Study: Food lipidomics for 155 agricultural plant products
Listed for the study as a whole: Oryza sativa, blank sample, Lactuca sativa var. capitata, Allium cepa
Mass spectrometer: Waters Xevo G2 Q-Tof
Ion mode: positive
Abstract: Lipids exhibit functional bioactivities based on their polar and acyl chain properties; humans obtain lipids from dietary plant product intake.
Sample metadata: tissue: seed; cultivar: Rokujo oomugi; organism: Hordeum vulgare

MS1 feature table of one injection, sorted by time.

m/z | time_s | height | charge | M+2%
129.103 | 761 | 1.7e3 | - | -
213.114 | 761 | 9.2e2 | - | -
181.121 | 761 | 6.4e2 | - | -
255.160 | 761 | 6.4e2 | - | -
399.332 | 761 | 8.4e2 | - | -
185.117 | 761 | 1.0e3 | - | -
413.268 | 761 | 9.2e2 | - | -
227.129 | 762 | 1.2e3 | - | -
420.319 | 762 | 9.9e2 | - | -
128.109 | 762 | 5.8e2 | - | -
217.113 | 762 | 6.6e2 | - | -
103.110 | 762 | 6.4e2 | - | -
392.291 | 763 | 1.4e3 | - | -
371.319 | 763 | 9.6e2 | - | -
211.130 | 763 | 7.6e2 | - | -
201.109 | 763 | 7.6e2 | - | -
309.222 | 763 | 8.7e2 | - | -
227.127 | 764 | 1.4e3 | - | -
251.189 | 764 | 1.4e3 | - | -
413.259 | 764 | 1.1e3 | - | -
279.160 | 764 | 1.7e3 | 1 | -
171.153 | 764 | 1.0e3 | - | -
279.084 | 764 | 6.9e2 | - | -
229.146 | 764 | 6.6e2 | - | -
102.092 | 764 | 6.2e2 | - | -
193.144 | 764 | 1.3e3 | - | -
171.101 | 764 | 8.1e2 | - | -
213.112 | 764 | 6.7e2 | - | -
117.089 | 764 | 6.0e2 | - | -
246.170 | 764 | 5.8e2 | - | -
139.054 | 765 | 5.9e2 | - | -
155.107 | 765 | 7.6e2 | - | -
134.118 | 765 | 6.0e2 | - | -
420.313 | 766 | 1.1e3 | - | -
283.148 | 766 | 7.6e2 | - | -
237.170 | 766 | 7.0e2 | - | -
427.379 | 766 | 7.5e2 | - | -
195.123 | 766 | 9.5e2 | - | -
114.092 | 766 | 6.9e2 | - | -
309.228 | 766 | 6.1e2 | - | -
183.105 | 766 | 1.0e3 | - | -
267.162 | 766 | 5.9e2 | - | -
114.094 | 767 | 7.8e2 | - | -
246.166 | 767 | 5.8e2 | - | -
420.321 | 767 | 7.1e2 | - | -
441.296 | 767 | 7.0e2 | - | -
201.112 | 768 | 8.1e2 | - | -
255.160 | 768 | 7.0e2 | - | -
274.166 | 768 | 6.8e2 | - | -
111.081 | 768 | 6.6e2 | - | -
225.151 | 768 | 5.7e2 | - | -
151.098 | 768 | 8.8e2 | - | -
205.084 | 768 | 7.0e2 | - | -
288.183 | 769 | 6.7e2 | - | -
127.078 | 769 | 5.8e2 | - | -
171.134 | 769 | 7.6e2 | - | -
269.142 | 769 | 9.9e2 | - | -
272.151 | 769 | 6.5e2 | - | -
260.154 | 769 | 5.8e2 | - | -
262.165 | 769 | 7.2e2 | - | -
251.185 | 770 | 1.8e3 | - | -
144.981 | 770 | 6.6e2 | - | -
185.121 | 770 | 6.2e2 | - | -
195.126 | 770 | 8.2e2 | - | -
279.191 | 770 | 6.6e2 | - | -
170.129 | 770 | 2.0e3 | - | -
190.958 | 770 | 1.7e3 | - | -
392.279 | 770 | 1.3e3 | - | -
211.134 | 770 | 1.3e3 | - | -
197.117 | 770 | 8.4e2 | - | -
288.175 | 770 | 7.7e2 | - | -
279.149 | 771 | 9.2e2 | - | -
229.138 | 771 | 6.1e2 | - | -
228.198 | 772 | 1.6e3 | - | -
119.089 | 772 | 7.4e2 | - | -
241.147 | 772 | 6.6e2 | - | -
144.984 | 772 | 6.9e2 | - | -
141.095 | 772 | 6.8e2 | - | -
229.145 | 772 | 1.3e3 | - | -
260.148 | 772 | 1.0e3 | - | -
149.024 | 772 | 9.9e2 | - | -
153.093 | 772 | 7.8e2 | - | -
207.158 | 772 | 7.2e2 | - | -
119.092 | 772 | 6.0e2 | - | -
199.165 | 772 | 5.9e2 | - | -
171.103 | 772 | 6.2e2 | - | -
253.141 | 773 | 7.9e2 | - | -
274.167 | 773 | 5.9e2 | - | -
185.116 | 773 | 8.6e2 | - | -
255.158 | 773 | 6.9e2 | - | -
213.148 | 773 | 5.9e2 | - | -
279.160 | 773 | 1.0e3 | - | -
179.108 | 773 | 6.3e2 | - | -
260.151 | 773 | 9.5e2 | - | -
169.121 | 773 | 6.0e2 | - | -
246.173 | 773 | 5.9e2 | - | -
262.160 | 773 | 5.7e2 | - | -
225.111 | 774 | 1.2e3 | - | -
141.091 | 774 | 6.2e2 | - | -
151.096 | 774 | 1.0e3 | - | -
211.140 | 775 | 1.1e3 | - | -
129.099 | 775 | 8.8e2 | - | -
269.142 | 775 | 5.7e2 | - | -
213.112 | 775 | 1.1e3 | - | -
139.042 | 775 | 7.8e2 | - | -
288.178 | 775 | 9.5e2 | - | -
139.048 | 775 | 8.8e2 | - | -
185.120 | 775 | 7.6e2 | - | -
255.163 | 775 | 6.6e2 | - | -
169.086 | 776 | 1.9e3 | - | -
239.127 | 776 | 6.0e2 | - | -
209.121 | 776 | 5.7e2 | - | -
195.125 | 776 | 9.0e2 | - | -
318.193 | 776 | 7.1e2 | - | -
262.165 | 777 | 7.1e2 | - | -
271.155 | 777 | 6.3e2 | - | -
391.287 | 777 | 1.2e3 | - | -
185.117 | 777 | 7.3e2 | - | -
211.096 | 777 | 7.2e2 | - | -
283.151 | 777 | 6.7e2 | - | -
288.182 | 777 | 6.6e2 | - | -
285.134 | 777 | 5.8e2 | - | -
195.139 | 778 | 7.3e2 | - | -
260.155 | 778 | 6.6e2 | - | -
149.020 | 778 | 6.4e2 | - | -
123.077 | 778 | 9.6e2 | - | -
223.132 | 778 | 6.8e2 | - | -
107.071 | 778 | 5.8e2 | - | -
139.051 | 779 | 8.5e2 | - | -
253.179 | 779 | 7.3e2 | - | -
169.082 | 779 | 1.6e3 | - | -
171.151 | 779 | 1.1e3 | - | -
156.077 | 779 | 1.1e3 | - | -
251.187 | 779 | 9.9e2 | 1 | -
145.986 | 779 | 7.8e2 | - | -
153.092 | 779 | 7.4e2 | - | -
269.140 | 780 | 8.6e2 | - | -
255.162 | 780 | 6.1e2 | - | -
155.108 | 780 | 9.8e2 | - | -
211.093 | 780 | 9.1e2 | - | -
209.116 | 780 | 8.5e2 | - | -
134.116 | 780 | 7.7e2 | - | -
239.129 | 780 | 6.3e2 | - | -
185.078 | 780 | 1.1e3 | - | -
239.124 | 780 | 6.8e2 | - | -
157.085 | 780 | 1.1e3 | - | -
149.023 | 780 | 6.1e2 | - | -
129.102 | 781 | 7.9e2 | - | -
197.120 | 781 | 6.6e2 | - | -
213.114 | 781 | 1.2e3 | 1 | -
269.136 | 781 | 7.4e2 | - | -
139.076 | 781 | 6.9e2 | - | -
151.098 | 781 | 6.9e2 | - | -
283.154 | 781 | 6.7e2 | - | -
229.145 | 781 | 9.5e2 | - | -
185.117 | 781 | 7.4e2 | - | -
143.064 | 781 | 7.3e2 | - | -
157.087 | 781 | 1.5e3 | - | -
253.140 | 781 | 6.9e2 | - | -
244.150 | 782 | 9.0e2 | - | -
257.138 | 782 | 7.6e2 | - | -
229.139 | 782 | 1.2e3 | - | -
246.172 | 782 | 9.4e2 | - | -
171.150 | 782 | 1.1e3 | - | -
121.119 | 782 | 6.8e2 | - | -
185.082 | 782 | 6.1e2 | - | -
137.096 | 782 | 5.9e2 | - | -
253.149 | 783 | 7.3e2 | - | -
197.120 | 783 | 6.2e2 | - | -
271.152 | 783 | 5.9e2 | - | -
113.058 | 783 | 8.5e2 | - | -
184.104 | 783 | 6.3e2 | - | -
279.157 | 783 | 1.0e3 | - | -
167.107 | 783 | 1.1e3 | - | -
115.079 | 783 | 7.0e2 | - | -
179.107 | 783 | 6.4e2 | - | -
269.176 | 783 | 6.2e2 | - | -
183.102 | 784 | 1.8e3 | - | -
272.183 | 784 | 6.8e2 | - | -
255.162 | 784 | 8.8e2 | - | -
171.103 | 784 | 7.6e2 | - | -
181.085 | 784 | 5.8e2 | - | -
228.196 | 784 | 1.3e3 | - | -
260.149 | 784 | 8.9e2 | - | -
391.282 | 784 | 6.8e2 | 1 | -
304.173 | 784 | 6.1e2 | - | -
215.127 | 784 | 5.8e2 | - | -
151.096 | 785 | 7.9e2 | - | -
267.147 | 785 | 6.2e2 | - | -
239.128 | 785 | 9.0e2 | - | -
195.140 | 785 | 6.4e2 | - | -
211.097 | 786 | 7.2e2 | - | -
244.156 | 786 | 6.1e2 | - | -
209.119 | 786 | 9.1e2 | - | -
197.120 | 786 | 7.0e2 | - | -
179.102 | 786 | 6.6e2 | - | -
223.135 | 786 | 6.4e2 | - | -
213.148 | 786 | 6.1e2 | - | -
197.152 | 786 | 5.8e2 | - | -
267.153 | 786 | 7.8e2 | - | -
241.140 | 786 | 6.2e2 | - | -
195.102 | 786 | 6.6e2 | - | -
318.192 | 787 | 7.9e2 | - | -
243.122 | 787 | 6.5e2 | - | -
227.126 | 787 | 2.0e3 | - | -
185.119 | 787 | 1.1e3 | - | -
267.119 | 787 | 7.4e2 | - | -
262.166 | 787 | 7.1e2 | - | -
260.154 | 787 | 7.5e2 | - | -
274.169 | 787 | 6.5e2 | - | -
391.286 | 787 | 8.6e2 | - | -
257.130 | 787 | 7.9e2 | - | -
165.092 | 788 | 8.4e2 | - | -
241.143 | 788 | 6.5e2 | - | -
167.070 | 788 | 7.4e2 | - | -
209.125 | 788 | 7.2e2 | - | -
237.151 | 788 | 6.9e2 | - | -
171.152 | 788 | 7.1e2 | - | -
179.107 | 788 | 5.7e2 | - | -
185.115 | 789 | 6.1e2 | - | -
251.128 | 789 | 6.0e2 | - | -
188.959 | 789 | 1.9e3 | - | -
225.112 | 789 | 1.0e3 | - | -
151.095 | 789 | 7.5e2 | - | -
283.156 | 789 | 6.8e2 | - | -
155.106 | 789 | 1.0e3 | - | -
260.145 | 789 | 6.5e2 | - | -
197.155 | 789 | 5.9e2 | - | -
251.182 | 790 | 8.7e2 | - | -
115.076 | 790 | 6.3e2 | - | -
123.081 | 790 | 1.1e3 | - | -
169.087 | 790 | 1.9e3 | - | -
156.114 | 790 | 1.2e3 | - | -
269.139 | 790 | 8.3e2 | - | -
130.158 | 790 | 5.8e2 | - | -
139.054 | 791 | 7.1e2 | - | -
271.156 | 791 | 8.2e2 | - | -
182.190 | 791 | 6.6e2 | - | -
201.110 | 792 | 1.0e3 | - | -
185.084 | 792 | 6.7e2 | - | -
141.090 | 792 | 1.2e3 | - | -
229.147 | 792 | 1.1e3 | - | -
288.177 | 792 | 9.9e2 | - | -
255.157 | 792 | 9.2e2 | - | -
244.156 | 792 | 6.7e2 | - | -
241.147 | 793 | 9.7e2 | - | -
209.116 | 793 | 8.1e2 | - | -
171.098 | 793 | 7.7e2 | - | -
111.080 | 793 | 7.0e2 | - | -
103.957 | 794 | 1.9e3 | - | -
185.115 | 795 | 1.3e3 | - | -
243.123 | 795 | 6.4e2 | - | -
105.955 | 795 | 7.5e2 | - | -
205.071 | 795 | 6.8e2 | - | -
211.097 | 795 | 6.2e2 | - | -
119.092 | 796 | 8.2e2 | - | -
209.119 | 796 | 7.8e2 | - | -
255.161 | 796 | 7.7e2 | - | -
215.128 | 796 | 7.4e2 | - | -
151.100 | 796 | 7.0e2 | - | -
244.153 | 796 | 9.3e2 | - | -
288.182 | 797 | 8.2e2 | - | -
129.103 | 797 | 6.4e2 | - | -
183.103 | 798 | 1.9e3 | - | -
157.088 | 798 | 1.0e3 | - | -
197.118 | 798 | 8.8e2 | - | -
187.098 | 798 | 9.3e2 | - | -
253.147 | 798 | 7.0e2 | - | -
262.164 | 799 | 8.3e2 | - | -
201.112 | 799 | 7.2e2 | - | -
181.125 | 799 | 7.0e2 | - | -
171.104 | 799 | 1.2e3 | - | -
155.107 | 799 | 1.1e3 | - | -
171.141 | 799 | 6.9e2 | - | -
245.137 | 799 | 6.1e2 | - | -
229.143 | 799 | 1.3e3 | - | -
115.078 | 799 | 7.2e2 | - | -
271.149 | 799 | 6.4e2 | - | -
211.095 | 800 | 6.4e2 | - | -
237.151 | 800 | 6.0e2 | - | -
164.959 | 800 | 6.0e2 | - | -
209.118 | 800 | 9.5e2 | - | -
195.126 | 800 | 7.8e2 | - | -
255.124 | 800 | 5.8e2 | - | -
183.098 | 801 | 1.9e3 | - | -
246.172 | 801 | 7.8e2 | - | -
137.096 | 801 | 7.4e2 | - | -
169.118 | 801 | 7.4e2 | - | -
225.151 | 801 | 6.1e2 | - | -
139.078 | 801 | 9.3e2 | - | -
199.095 | 801 | 8.8e2 | - | -
195.104 | 801 | 7.0e2 | - | -
237.169 | 801 | 6.9e2 | - | -
274.165 | 802 | 1.2e3 | - | -
269.137 | 802 | 6.5e2 | - | -
244.158 | 802 | 1.1e3 | - | -
139.052 | 802 | 7.8e2 | - | -
193.144 | 803 | 6.1e2 | - | -
171.100 | 803 | 5.8e2 | - | -
187.101 | 803 | 8.3e2 | - | -
253.143 | 803 | 7.8e2 | - | -
229.146 | 803 | 1.3e3 | - | -
139.073 | 803 | 1.2e3 | - | -
255.162 | 803 | 9.8e2 | - | -
197.151 | 803 | 7.8e2 | - | -
267.146 | 803 | 5.9e2 | - | -
190.958 | 804 | 1.3e3 | - | -
213.113 | 804 | 1.0e3 | - | -
223.128 | 804 | 9.2e2 | - | -
225.114 | 804 | 8.7e2 | - | -
217.114 | 804 | 8.5e2 | - | -
218.140 | 804 | 7.9e2 | - | -
244.153 | 804 | 6.8e2 | - | -
211.096 | 804 | 7.7e2 | - | -
267.121 | 804 | 6.8e2 | - | -
127.076 | 804 | 6.2e2 | - | -
283.157 | 804 | 6.2e2 | - | -
185.119 | 804 | 8.7e2 | - | -
272.151 | 804 | 5.8e2 | - | -
241.146 | 805 | 1.2e3 | - | -
246.169 | 805 | 8.3e2 | - | -
111.081 | 805 | 7.3e2 | - | -
228.189 | 806 | 8.5e2 | - | -
269.178 | 806 | 5.7e2 | - | -
201.115 | 806 | 7.6e2 | - | -
262.167 | 806 | 7.6e2 | - | -
285.168 | 806 | 6.2e2 | - | -
215.131 | 806 | 5.9e2 | - | -
223.169 | 806 | 6.3e2 | - | -
245.142 | 806 | 9.4e2 | - | -
241.107 | 806 | 8.4e2 | - | -
141.095 | 806 | 8.2e2 | - | -
318.189 | 806 | 5.9e2 | - | -
237.147 | 806 | 5.9e2 | - | -
195.140 | 807 | 6.5e2 | - | -
130.160 | 807 | 6.2e2 | - | -
211.134 | 807 | 1.9e3 | - | -
215.123 | 807 | 9.9e2 | - | -
157.082 | 807 | 8.3e2 | - | -
105.954 | 807 | 6.6e2 | - | -
304.175 | 807 | 6.5e2 | - | -
195.099 | 807 | 6.3e2 | - | -
248.152 | 807 | 6.2e2 | - | -
195.124 | 807 | 6.0e2 | - | -
181.079 | 808 | 5.9e2 | - | -
101.061 | 808 | 5.8e2 | - | -
239.164 | 808 | 7.2e2 | - | -
185.082 | 808 | 6.2e2 | - | -
274.164 | 808 | 8.3e2 | - | -
253.148 | 808 | 8.2e2 | - | -
213.115 | 808 | 7.9e2 | - | -
267.151 | 808 | 1.1e3 | - | -
137.095 | 808 | 8.1e2 | - | -
237.162 | 808 | 6.8e2 | - | -
201.111 | 809 | 8.4e2 | - | -
243.122 | 809 | 5.7e2 | - | -
228.196 | 809 | 1.0e3 | - | -
123.080 | 809 | 9.9e2 | - | -
157.086 | 809 | 9.6e2 | - | -
255.159 | 809 | 9.5e2 | - | -
213.150 | 809 | 9.0e2 | - | -
237.145 | 809 | 6.6e2 | - | -
245.140 | 809 | 6.6e2 | - | -
129.103 | 809 | 6.2e2 | - | -
197.119 | 809 | 1.0e3 | - | -
246.173 | 809 | 8.3e2 | - | -
153.094 | 809 | 7.0e2 | - | -
229.144 | 810 | 1.4e3 | - | -
213.111 | 810 | 1.3e3 | - | -
209.119 | 810 | 1.2e3 | - | -
171.151 | 810 | 1.1e3 | - | -
201.122 | 810 | 9.4e2 | - | -
179.109 | 810 | 7.3e2 | - | -
260.151 | 810 | 1.4e3 | 1 | -
239.129 | 810 | 9.7e2 | - | -
271.154 | 811 | 8.7e2 | - | -
288.182 | 811 | 9.3e2 | - | -
171.105 | 811 | 9.3e2 | - | -
165.093 | 811 | 6.2e2 | - | -
197.156 | 811 | 1.1e3 | - | -
139.053 | 811 | 9.5e2 | - | -
195.128 | 811 | 7.6e2 | - | -
246.166 | 811 | 6.5e2 | - | -
253.143 | 812 | 7.0e2 | - | -
195.103 | 812 | 6.0e2 | - | -
171.147 | 812 | 1.4e3 | - | -
228.135 | 812 | 7.5e2 | - | -
274.167 | 812 | 7.2e2 | - | -
237.152 | 812 | 6.8e2 | - | -
267.122 | 812 | 6.6e2 | - | -
215.026 | 812 | 6.5e2 | - | -
179.105 | 812 | 6.4e2 | - | -
151.115 | 812 | 6.2e2 | - | -
223.138 | 812 | 5.9e2 | - | -
157.089 | 812 | 1.5e3 | - | -
246.173 | 812 | 1.0e3 | - | -
153.091 | 812 | 9.0e2 | - | -
167.108 | 812 | 1.1e3 | - | -
193.124 | 812 | 1.0e3 | - | -
185.118 | 812 | 7.9e2 | - | -
